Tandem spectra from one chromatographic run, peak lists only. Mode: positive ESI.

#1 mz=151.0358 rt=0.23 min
86.9931 100
105.0031 70
100.0246 39
128.0197 37
123.0131 35
118.0353 34
82.0139 33
110.0097 26
146.0316 11
96.9886 9
106.0054 9
101.0252 6
119.0346 6
83.0151 5
97.9886 5
102.0240 4
81.0336 4
115.0519 4
87.9910 4
147.0282 3
122.9885 3
129.0226 3

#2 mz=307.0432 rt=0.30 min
307.0443 100
185.9625 60
175.0033 35
175.1158 17
174.8948 16
305.1633 16
174.0387 14
112.9003 12
140.0698 11
146.1154 11
132.0753 11
170.0268 10
195.0000 10
252.0273 10
133.0498 10
169.9834 10
121.0742 10
134.0197 10
159.0320 10
235.0136 10
84.0142 9
171.9799 9

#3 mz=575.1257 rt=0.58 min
307.0447 100
137.0475 20
256.9910 14
86.0972 13
175.0015 12
163.9802 11
174.8962 10
306.0810 10
136.0672 9
315.9757 9
159.0296 8
201.9368 8
275.0041 7
309.0485 7
324.9647 7
284.0139 7
340.9361 7
170.0576 6
132.0781 6
208.9720 6
209.9793 6
80.9145 5

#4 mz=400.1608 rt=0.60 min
137.0463 100
132.0773 53
90.0554 31
136.0625 15
138.0481 5
110.0356 4
119.0359 3
84.0464 3
94.0414 2
91.0562 2

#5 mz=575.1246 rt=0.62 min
307.0435 100
137.0459 31
174.9996 18
308.0459 10
174.0407 9
159.0276 7
126.0228 7
185.9604 7
136.0601 7
148.0066 7
201.9358 6
251.0396 6
264.9852 6
274.9956 5
132.0779 5
141.1000 5
289.0137 5
397.8727 4
170.9863 4
170.0256 4
253.9640 4
111.0524 4

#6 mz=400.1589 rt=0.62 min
137.0466 100
132.0774 65
90.0560 35
136.0618 15
138.0501 6
110.0334 5
119.0360 4
133.0777 4
199.9915 3
127.0322 3
115.0551 2

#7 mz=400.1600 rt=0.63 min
137.0463 100
132.0768 48
90.0559 30
136.0627 15
138.0462 4
110.0349 4
87.0553 3
119.0365 3

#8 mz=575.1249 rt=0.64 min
307.0445 100
137.0473 29
174.0415 13
159.0316 10
175.0024 8
308.0420 8
310.0497 5
142.9331 5
136.0593 4
177.0052 4
306.0890 4
360.0856 4
191.0519 3
286.0261 3
154.0224 3
263.9534 3
181.0125 3
274.9989 3
467.0855 3
148.0632 3
181.9831 3
229.9384 3

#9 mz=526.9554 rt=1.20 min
136.0612 100
137.0475 32
287.9664 17
285.8953 15
305.9745 13
114.9332 13
480.9474 11
209.0089 11
86.0968 10
195.9996 10
181.9802 10
258.8942 9
297.0092 9
317.9215 9
212.9882 8
332.0972 8
142.0320 8
220.9898 8
414.7899 8
149.0608 8
207.8732 8
270.9962 8

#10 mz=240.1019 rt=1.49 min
240.1052 100
161.9521 12
163.0317 12
198.9740 11
212.1071 10
150.0541 10
162.0877 9
182.1086 9
180.0809 9
211.8880 9
154.9406 8
188.9257 8
210.0871 8
105.0482 8
213.1510 8
141.0732 8
122.0717 7
134.9702 7
196.0956 7
95.0894 7
132.9373 7
166.9870 7

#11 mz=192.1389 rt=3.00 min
119.0504 100
192.1360 59
91.0529 56
117.0690 39
105.0449 15
134.0570 14
138.0606 13
100.0754 12
107.0735 12
107.9582 12
118.0672 11
92.0572 11
109.0614 10
149.0840 10
150.0899 10
119.0840 9
133.0650 9
120.0528 9
118.9809 4

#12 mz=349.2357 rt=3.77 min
349.2361 100
93.0693 25
107.0513 25
79.0557 23
160.0876 18
119.0842 17
168.9956 17
154.9689 17
86.0969 17
136.0719 16
203.1083 16
243.1387 16
81.0705 15
115.0867 15
171.0504 15
133.0666 14
145.0649 14
249.1877 14
119.0509 14
129.0647 14
151.1534 14
95.0511 13

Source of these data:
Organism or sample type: Mus musculus
Mass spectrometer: maXis
Study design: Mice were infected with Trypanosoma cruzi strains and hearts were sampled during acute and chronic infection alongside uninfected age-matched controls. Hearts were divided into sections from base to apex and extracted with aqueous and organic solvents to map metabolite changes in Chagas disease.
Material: heart tissue
Health: uninfected control
Study: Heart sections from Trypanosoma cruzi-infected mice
